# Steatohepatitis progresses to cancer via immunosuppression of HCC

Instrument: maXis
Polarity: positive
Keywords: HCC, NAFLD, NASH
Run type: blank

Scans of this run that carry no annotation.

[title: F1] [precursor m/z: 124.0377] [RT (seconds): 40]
84.960  13.4
113.999  7.8
124.037  100.0
$$$$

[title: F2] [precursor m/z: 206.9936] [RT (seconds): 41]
98.978  7.4
116.963  6.2
118.983  6.2
132.955  4.5
148.940  8.6
150.963  15.7
153.000  5.6
161.975  6.2
164.025  5.9
164.958  3.6
164.984  22.5
166.982  7.4
177.955  9.5
179.973  7.7
181.000  7.1
183.017  5.6
184.984  7.1
188.031  7.4
189.161  7.7
193.986  8.9
206.993  100.0
$$$$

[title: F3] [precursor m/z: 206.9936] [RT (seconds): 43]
116.960  15.1
123.971  18.0
132.953  7.5
135.026  6.3
138.961  10.0
143.114  9.6
145.963  8.4
146.999  10.0
150.964  12.1
160.003  13.4
160.948  5.4
162.005  10.5
164.025  8.4
164.982  20.5
166.026  13.0
176.984  6.3
183.027  5.4
188.976  11.7
189.985  7.9
191.036  7.9
197.082  7.9
206.991  100.0
$$$$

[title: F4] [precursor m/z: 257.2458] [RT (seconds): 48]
85.099  22.1
86.106  10.2
98.101  8.1
98.973  8.8
111.983  16.8
121.099  9.1
131.002  9.1
132.951  12.6
133.084  10.2
139.108  8.8
142.952  13.0
149.013  9.1
150.969  15.8
155.974  49.5
158.940  8.8
164.986  9.5
173.984  100.0
184.992  8.4
191.969  18.2
191.991  9.1
197.000  10.5
200.021  8.1
202.997  13.0
209.983  9.1
215.011  12.6
226.985  11.9
229.218  12.3
241.185  8.8
$$$$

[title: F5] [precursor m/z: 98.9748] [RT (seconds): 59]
74.975  13.2
87.004  10.8
98.974  100.0
$$$$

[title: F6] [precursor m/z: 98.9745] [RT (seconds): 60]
98.974  100.0
99.117  5.4
$$$$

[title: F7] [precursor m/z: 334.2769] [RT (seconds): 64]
97.097  8.4
121.065  7.1
149.007  7.8
149.053  10.5
153.996  8.1
161.130  8.1
175.074  8.8
179.185  8.8
181.149  10.8
188.985  7.1
205.192  9.1
208.070  10.1
217.035  10.5
229.967  9.1
238.016  8.8
241.003  7.8
255.247  10.1
264.080  8.1
264.860  8.8
276.068  7.8
287.238  7.8
288.202  8.4
311.179  12.2
318.125  7.8
331.259  15.9
332.264  98.3
332.701  12.8
334.279  100.0
$$$$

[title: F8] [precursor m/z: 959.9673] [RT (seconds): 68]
83.023  11.2
115.035  12.7
303.965  8.7
337.207  9.8
440.992  7.6
452.077  12.7
454.243  9.8
455.183  9.1
493.094  9.8
523.953  9.4
561.965  8.3
590.376  13.4
592.926  7.2
617.459  7.6
629.835  8.7
630.782  8.0
658.109  8.3
671.166  7.6
745.257  17.4
761.612  12.7
783.213  14.1
789.860  9.4
802.330  9.1
814.750  8.3
878.003  10.9
890.069  8.0
892.215  8.3
959.968  100.0
$$$$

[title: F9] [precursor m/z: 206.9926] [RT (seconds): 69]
110.109  6.9
116.960  9.5
128.961  5.3
132.959  7.4
142.952  6.1
144.959  5.0
146.962  7.9
149.012  8.7
158.973  5.8
164.001  6.9
164.986  6.6
165.012  6.9
177.982  6.1
182.037  7.4
183.023  10.8
184.963  6.3
195.048  7.4
206.994  100.0
$$$$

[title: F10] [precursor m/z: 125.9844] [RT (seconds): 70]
84.959  100.0
85.047  5.5
102.969  11.0
$$$$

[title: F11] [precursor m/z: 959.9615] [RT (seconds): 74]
295.995  7.2
297.138  12.7
308.965  9.5
362.058  11.8
370.246  9.5
374.073  11.3
389.167  10.0
417.892  7.7
423.248  10.0
454.846  11.8
476.830  7.2
504.082  15.8
519.933  7.7
528.986  7.2
553.450  11.3
608.919  7.7
657.034  7.2
705.438  9.5
756.506  12.7
789.951  7.7
849.309  9.1
889.381  7.2
903.315  6.8
905.255  6.8
922.046  28.1
924.384  7.7
957.961  8.1
959.966  100.0
$$$$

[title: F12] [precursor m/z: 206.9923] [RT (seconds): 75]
84.958  4.2
98.974  12.0
129.089  4.5
132.957  5.2
134.974  3.5
142.959  3.1
144.979  6.8
146.946  4.0
146.972  5.9
150.962  12.0
160.947  3.8
162.997  4.2
164.985  8.7
165.023  5.6
167.082  4.7
175.975  8.9
177.952  7.0
181.000  12.0
183.025  7.7
196.979  4.2
199.012  5.6
206.992  100.0
$$$$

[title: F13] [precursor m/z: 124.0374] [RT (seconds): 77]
105.053  3.8
124.039  100.0
$$$$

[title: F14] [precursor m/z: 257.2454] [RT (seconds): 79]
75.042  15.1
125.093  17.1
126.972  15.6
131.956  12.2
132.956  12.7
142.952  22.4
146.993  12.2
149.011  14.6
150.965  14.1
155.947  13.7
155.973  99.5
158.140  13.7
172.986  12.2
173.952  15.6
173.985  79.5
177.006  14.6
192.968  11.7
195.014  25.4
197.003  16.6
209.980  19.5
212.993  12.2
215.995  19.0
221.143  16.1
222.938  13.2
240.995  15.6
248.961  14.1
254.735  12.7
257.246  100.0
$$$$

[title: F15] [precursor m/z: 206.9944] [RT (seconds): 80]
99.977  7.7
100.968  9.2
100.992  7.1
103.077  6.0
116.962  10.1
123.968  8.9
128.982  7.1
132.974  6.5
134.993  8.3
142.981  8.0
146.007  8.9
146.970  18.8
149.014  9.5
149.063  7.1
150.964  6.2
158.037  7.7
158.974  10.4
164.019  8.6
164.960  8.9
164.984  17.6
166.954  6.8
169.047  8.3
176.984  9.2
178.004  7.1
183.021  7.7
190.966  9.5
202.131  7.4
206.993  100.0
$$$$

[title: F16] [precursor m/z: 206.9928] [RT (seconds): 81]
116.960  7.8
116.986  9.5
123.969  7.2
132.962  8.2
145.985  7.2
146.975  11.4
149.010  6.9
161.036  5.2
162.970  5.2
163.999  7.5
164.984  16.3
168.920  4.6
177.983  8.2
178.959  7.2
181.106  9.1
182.983  5.9
183.973  5.2
206.994  100.0
$$$$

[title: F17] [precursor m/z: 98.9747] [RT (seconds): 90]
77.999  11.2
96.011  12.4
98.974  100.0
$$$$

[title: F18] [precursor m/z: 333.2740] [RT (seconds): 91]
81.074  12.8
125.095  10.0
142.036  9.7
149.094  7.5
149.963  5.0
153.022  5.3
155.020  8.4
157.099  5.9
186.022  11.5
194.063  11.8
239.237  6.5
249.013  5.0
249.187  5.3
255.126  8.1
259.004  6.5
261.034  8.1
268.254  8.4
275.892  5.9
284.194  8.1
285.134  6.9
287.229  10.3
293.044  6.2
295.192  5.6
314.941  6.2
330.196  5.3
331.259  89.4
331.773  5.0
333.272  100.0
$$$$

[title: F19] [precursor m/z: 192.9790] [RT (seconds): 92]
81.069  22.0
107.037  19.8
109.091  24.1
119.061  17.0
130.962  28.4
132.957  18.4
134.973  9.9
135.047  41.8
144.960  14.9
146.018  12.1
146.975  29.8
148.950  19.8
148.969  9.9
149.012  19.1
150.918  14.9
150.945  12.8
150.966  65.2
151.998  14.2
153.979  11.3
163.073  17.7
164.986  100.0
165.983  21.3
168.940  20.6
169.987  16.3
174.965  17.0
174.980  18.4
184.129  24.1
186.953  14.9
$$$$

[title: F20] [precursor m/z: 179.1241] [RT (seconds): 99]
91.052  9.5
98.973  5.3
116.974  3.3
119.026  5.3
119.049  100.0
132.004  8.0
134.996  4.1
136.956  5.9
139.999  13.0
147.023  7.1
157.965  6.8
159.949  13.3
160.941  7.1
179.123  46.2
$$$$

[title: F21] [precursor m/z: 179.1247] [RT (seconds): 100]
76.022  14.6
91.039  14.6
98.975  16.9
104.006  12.4
116.987  19.1
117.989  18.0
118.959  9.0
119.047  100.0
132.966  12.4
136.955  15.7
139.963  18.0
150.053  14.6
152.043  19.1
155.980  12.9
157.973  15.7
159.946  10.1
169.020  17.4
179.124  61.8
$$$$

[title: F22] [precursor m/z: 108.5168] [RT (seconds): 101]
78.000  35.1
87.002  100.0
98.999  56.2
99.946  42.1
$$$$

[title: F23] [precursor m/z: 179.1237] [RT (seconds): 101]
91.056  25.3
98.977  20.0
112.033  27.4
116.985  13.2
119.046  100.0
132.014  23.2
133.002  12.6
134.957  7.4
147.027  16.8
154.927  14.7
158.012  16.3
159.948  17.4
176.019  15.8
179.121  52.1
$$$$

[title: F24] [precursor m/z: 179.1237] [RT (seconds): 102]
91.054  13.1
111.965  17.7
116.984  37.7
118.982  23.1
119.049  100.0
139.961  13.1
146.056  23.8
156.975  34.6
157.971  48.5
168.098  18.5
170.009  23.8
174.113  22.3
176.017  23.1
179.124  97.7
$$$$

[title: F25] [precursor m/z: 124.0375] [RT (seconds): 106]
90.949  6.5
91.016  11.4
99.933  7.8
107.016  9.1
113.949  4.9
113.962  15.7
115.942  6.9
124.037  100.0
$$$$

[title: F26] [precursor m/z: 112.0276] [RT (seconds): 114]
79.994  12.6
81.011  10.1
88.001  11.8
88.951  18.1
90.948  16.8
94.018  11.3
97.006  11.8
99.022  32.3
100.029  10.1
101.029  14.3
103.023  11.3
106.012  13.4
110.013  10.5
112.028  100.0
$$$$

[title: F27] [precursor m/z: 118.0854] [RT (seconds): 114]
107.019  8.5
108.020  11.7
118.084  100.0
$$$$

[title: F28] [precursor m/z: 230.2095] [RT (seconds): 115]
98.974  8.0
113.962  13.7
116.072  16.8
116.985  9.9
118.095  8.8
130.121  13.4
134.943  6.1
137.015  8.8
143.002  5.0
144.982  6.1
159.969  9.9
161.999  6.9
162.032  9.9
164.088  5.3
164.991  9.9
185.035  8.4
185.087  11.1
189.944  7.6
190.095  8.8
200.995  8.0
202.054  8.8
208.019  9.2
230.210  100.0
$$$$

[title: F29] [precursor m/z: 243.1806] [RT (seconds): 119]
95.084  5.7
95.973  5.5
98.974  4.0
99.015  5.0
102.091  25.7
115.037  7.1
118.939  5.5
131.972  5.5
167.953  4.5
171.124  8.1
173.984  8.3
179.939  7.1
182.957  4.5
184.952  5.7
188.918  5.0
189.129  7.6
195.974  5.7
200.970  6.4
203.145  6.4
207.147  5.5
214.942  6.9
218.973  4.5
219.140  4.5
221.144  6.0
221.982  9.8
226.012  5.2
232.229  8.1
243.179  100.0
$$$$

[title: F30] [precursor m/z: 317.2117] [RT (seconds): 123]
81.071  5.9
85.064  3.5
99.048  6.2
115.028  4.8
128.106  4.4
149.024  6.8
159.063  20.4
160.064  8.1
166.940  5.9
169.047  5.0
176.090  22.9
179.006  5.3
216.122  100.0
217.124  10.1
218.128  4.0
225.896  5.0
232.922  4.4
236.976  4.0
259.965  4.8
260.152  5.9
274.913  5.3
275.106  6.1
280.017  4.8
287.146  6.1
295.150  4.0
306.207  5.0
309.884  4.8
317.215  54.5
$$$$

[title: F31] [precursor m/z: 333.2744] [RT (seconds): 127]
127.991  13.5
130.999  10.8
151.003  8.1
151.089  5.0
153.002  8.6
164.935  11.3
214.995  10.4
231.022  7.7
236.988  13.5
246.102  9.9
260.929  7.2
265.015  13.1
277.325  9.0
283.252  8.1
309.907  9.0
311.186  14.4
326.906  8.1
331.258  30.6
331.708  18.5
333.271  100.0
$$$$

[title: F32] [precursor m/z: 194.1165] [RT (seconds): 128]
95.083  11.9
107.045  13.8
130.003  9.5
131.002  10.0
135.042  100.0
146.982  13.8
148.991  22.4
149.942  7.6
151.948  8.1
164.984  24.8
169.964  9.5
169.989  10.0
170.938  18.1
171.988  55.7
172.981  7.1
192.119  13.8
194.115  75.2
$$$$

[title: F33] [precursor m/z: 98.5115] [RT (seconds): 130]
77.999  17.1
86.005  14.2
87.003  100.0
96.009  25.8
$$$$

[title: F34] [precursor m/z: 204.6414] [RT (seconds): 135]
74.933  6.1
81.068  6.7
113.022  45.0
144.986  8.2
145.005  7.9
151.146  6.7
153.019  5.8
155.031  5.5
160.003  7.6
163.985  7.9
165.107  9.7
180.996  10.9
183.027  7.3
183.123  12.2
187.059  100.0
187.112  4.9
188.057  5.2
189.133  7.3
192.128  13.7
198.977  6.4
$$$$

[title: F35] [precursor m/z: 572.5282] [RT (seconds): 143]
83.088  6.9
98.974  7.2
116.959  6.9
167.018  10.8
169.026  9.0
185.090  8.1
233.041  10.5
260.889  9.3
269.036  9.0
275.162  12.0
288.073  7.8
319.997  7.8
326.091  12.6
329.880  14.7
339.220  9.9
413.811  9.3
433.936  12.3
452.249  10.5
516.561  8.4
526.506  100.0
526.666  7.8
526.970  8.4
527.008  24.9
530.077  8.4
531.510  7.8
537.004  7.8
550.270  7.5
566.935  7.2
$$$$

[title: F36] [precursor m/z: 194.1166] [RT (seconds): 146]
79.054  5.4
91.023  6.3
101.041  8.2
109.988  7.6
116.963  7.0
118.944  6.6
119.086  8.2
120.081  5.7
134.924  6.0
135.040  27.2
136.110  6.6
149.000  13.9
149.127  10.4
150.932  8.5
151.065  6.6
152.944  20.9
166.972  9.5
167.946  9.2
169.970  6.0
171.986  8.2
172.007  10.4
174.976  6.6
175.106  10.8
177.094  7.6
178.103  7.0
191.116  10.4
192.127  8.5
194.114  100.0
$$$$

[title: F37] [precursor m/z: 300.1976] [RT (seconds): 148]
85.063  7.4
123.113  5.1
143.089  6.3
153.119  4.6
155.948  4.1
165.110  4.2
170.080  4.4
179.131  6.7
189.162  5.5
193.135  13.4
200.012  4.2
202.111  7.9
207.124  6.5
215.992  4.2
216.121  14.5
231.094  4.6
237.120  5.5
250.155  10.2
255.251  5.6
257.243  8.3
264.011  5.5
277.038  4.1
284.264  4.4
285.276  4.1
287.136  4.2
298.148  6.9
298.192  5.6
300.197  100.0
$$$$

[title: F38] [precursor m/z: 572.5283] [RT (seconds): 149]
116.066  9.1
149.012  20.9
151.001  9.5
175.117  9.1
177.016  9.1
187.995  13.8
203.015  11.9
221.146  9.1
244.970  12.6
247.886  13.4
280.985  9.5
287.939  10.3
311.188  9.5
319.938  9.5
321.943  12.6
342.914  9.5
349.921  11.9
400.386  15.8
413.949  15.4
422.911  9.1
466.439  14.2
494.227  10.3
524.078  9.9
526.504  100.0
527.015  24.5
527.514  10.7
535.528  18.6
565.919  9.5
$$$$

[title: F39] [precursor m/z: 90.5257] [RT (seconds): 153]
77.999  14.8
87.004  100.0
88.026  15.2
$$$$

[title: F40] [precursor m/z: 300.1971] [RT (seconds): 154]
95.082  3.2
102.088  6.9
123.095  2.6
123.116  10.5
124.116  3.3
130.930  2.6
140.146  3.2
140.960  3.3
142.092  2.8
145.047  3.0
159.063  4.4
164.982  2.9
193.135  33.5
216.119  6.2
217.121  6.6
234.076  2.5
246.221  4.0
246.982  3.2
249.045  2.9
259.009  4.2
267.119  5.9
271.257  2.9
271.285  4.0
281.116  3.4
282.119  2.8
285.187  5.7
295.189  2.8
300.199  100.0
$$$$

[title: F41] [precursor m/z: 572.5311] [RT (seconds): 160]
83.058  8.7
113.070  8.3
115.963  13.4
148.992  9.7
187.991  8.7
210.965  15.9
254.075  10.5
263.197  8.3
289.021  8.3
294.938  8.7
307.933  10.8
328.841  9.0
339.212  8.3
375.426  7.9
378.455  9.7
385.046  9.7
407.241  9.0
451.496  18.1
453.933  13.4
457.185  10.1
526.510  100.0
527.003  9.7
527.508  19.1
531.155  10.1
531.519  13.4
534.126  7.9
565.960  15.9
569.675  9.0
$$$$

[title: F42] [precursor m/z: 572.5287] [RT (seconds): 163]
102.054  9.7
123.119  10.1
131.000  15.7
144.955  11.6
149.012  12.7
201.018  9.0
222.008  9.4
223.894  12.4
227.928  9.0
232.882  9.0
234.068  8.2
235.050  8.6
244.916  8.2
245.068  8.6
268.926  9.4
269.875  16.9
344.864  12.4
355.690  13.5
397.150  12.0
431.774  9.0
453.946  8.6
498.488  12.4
511.053  10.5
514.837  9.0
526.508  100.0
527.007  44.2
528.490  10.1
565.965  22.5
$$$$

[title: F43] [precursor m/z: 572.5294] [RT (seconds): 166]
129.965  7.3
130.998  18.2
149.011  7.9
177.019  7.9
178.128  7.6
291.009  6.0
301.963  8.4
311.080  7.0
320.925  6.0
337.205  9.2
340.218  5.7
354.901  7.0
385.099  6.2
389.148  5.7
390.870  7.9
395.486  5.7
404.996  10.0
407.327  7.6
414.721  7.0
451.174  8.7
454.032  6.8
474.897  6.2
495.956  6.2
511.871  6.2
526.449  6.5
526.502  100.0
527.005  14.1
542.637  10.8
$$$$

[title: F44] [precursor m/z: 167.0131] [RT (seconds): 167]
84.961  100.0
95.047  13.0
125.984  42.1
140.034  18.1
143.993  62.1
147.899  5.6
151.099  7.4
155.042  14.8
156.052  15.3
162.006  37.5
163.007  5.1
$$$$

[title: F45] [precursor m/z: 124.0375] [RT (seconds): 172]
79.056  5.3
84.960  5.7
100.943  5.0
113.964  6.1
115.942  9.0
117.960  5.7
124.037  100.0
$$$$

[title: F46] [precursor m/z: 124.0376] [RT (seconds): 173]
91.027  8.4
106.075  5.4
113.967  10.9
115.962  7.9
120.023  7.3
121.023  6.1
124.037  100.0
$$$$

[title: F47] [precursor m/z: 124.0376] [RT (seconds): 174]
99.950  4.3
101.009  5.4
113.962  2.5
124.037  100.0
$$$$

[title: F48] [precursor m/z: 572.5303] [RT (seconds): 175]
153.007  9.6
164.986  7.9
175.988  6.8
208.973  8.2
254.009  7.7
286.280  8.2
294.993  7.1
299.853  7.7
321.923  10.1
338.128  8.8
338.229  9.9
350.005  7.1
351.057  7.7
386.106  7.4
409.261  8.5
411.880  9.0
413.273  7.4
432.025  7.1
432.720  7.7
451.496  7.4
484.504  7.1
489.482  10.1
526.512  100.0
527.005  9.0
535.516  11.8
543.482  8.8
556.248  7.4
561.518  9.0
$$$$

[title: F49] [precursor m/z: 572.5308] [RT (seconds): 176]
131.001  25.6
144.954  13.5
149.008  27.5
150.013  10.6
174.066  8.8
197.119  8.8
197.961  8.8
221.035  9.5
283.924  13.9
324.877  11.7
337.217  23.8
347.401  8.8
348.370  8.4
355.216  9.2
413.176  8.4
421.061  11.0
424.948  12.5
452.926  11.4
498.489  9.5
526.506  100.0
527.006  35.9
527.503  19.8
528.497  11.4
529.002  17.6
531.494  9.2
536.008  8.8
543.506  8.8
570.762  9.9
$$$$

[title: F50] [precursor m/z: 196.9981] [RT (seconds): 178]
93.070  6.5
108.087  12.4
111.986  18.0
113.938  5.1
133.102  12.4
135.080  9.7
135.114  20.7
142.958  8.8
149.013  19.4
150.054  14.3
150.963  11.1
155.971  28.6
167.019  9.7
173.982  100.0
174.981  21.2
179.110  8.8
187.025  18.4
191.993  14.7
193.040  12.4
193.131  23.5
196.999  13.4
$$$$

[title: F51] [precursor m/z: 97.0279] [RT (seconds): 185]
85.998  42.3
87.004  100.0
$$$$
